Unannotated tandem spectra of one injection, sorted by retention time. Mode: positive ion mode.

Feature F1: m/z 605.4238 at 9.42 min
mz,intensity
193.080,43
195.096,47
323.145,67
602.517,169
603.350,66
603.395,87
603.535,87
605.422,999

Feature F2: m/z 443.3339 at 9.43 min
mz,intensity
193.086,29
195.100,40
197.074,35
253.145,22
359.034,27
443.335,999

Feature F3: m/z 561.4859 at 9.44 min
mz,intensity
223.089,89
559.386,221
559.512,90
561.486,999

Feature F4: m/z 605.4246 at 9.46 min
mz,intensity
211.096,45
305.246,55
602.510,133
602.552,136
603.423,94
603.534,338
605.426,999

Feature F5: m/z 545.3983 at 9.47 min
mz,intensity
197.081,38
543.264,36
543.404,52
545.400,999

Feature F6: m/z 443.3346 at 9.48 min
mz,intensity
181.082,25
295.150,24
443.335,999

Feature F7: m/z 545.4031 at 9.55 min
mz,intensity
181.083,35
197.080,33
543.385,56
543.431,46
545.401,999

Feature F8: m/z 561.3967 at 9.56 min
mz,intensity
310.307,49
501.391,30
558.302,31
559.379,74
561.400,999

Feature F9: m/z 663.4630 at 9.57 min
mz,intensity
237.111,51
251.127,52
661.367,46
661.406,43
661.472,45
661.540,212
663.467,999

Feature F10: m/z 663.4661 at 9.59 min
mz,intensity
233.115,45
661.450,148
661.535,160
663.466,999

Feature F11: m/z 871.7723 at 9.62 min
mz,intensity
547.467,159
548.469,48
629.542,96
630.549,62
631.553,36
869.757,125
871.774,999

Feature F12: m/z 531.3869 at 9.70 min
mz,intensity
181.084,28
211.094,26
529.340,27
529.379,24
529.424,26
531.387,999

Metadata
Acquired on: maXis
Preparation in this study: Chemically synthesized acyl ester mixtures; LC-MS/MS on Bruker maXis HD Q-ToF, Kinetex polar C18 column, water/acetonitrile with 0.1% formic acid gradient, positive mode.
This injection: material: synthetic acyl ester mixture with fatty acid C19:0; run type: standard; method: LC-MS/MS, maXis Q-ToF, positive mode
Study: Synthetic mixtures of acyl esters
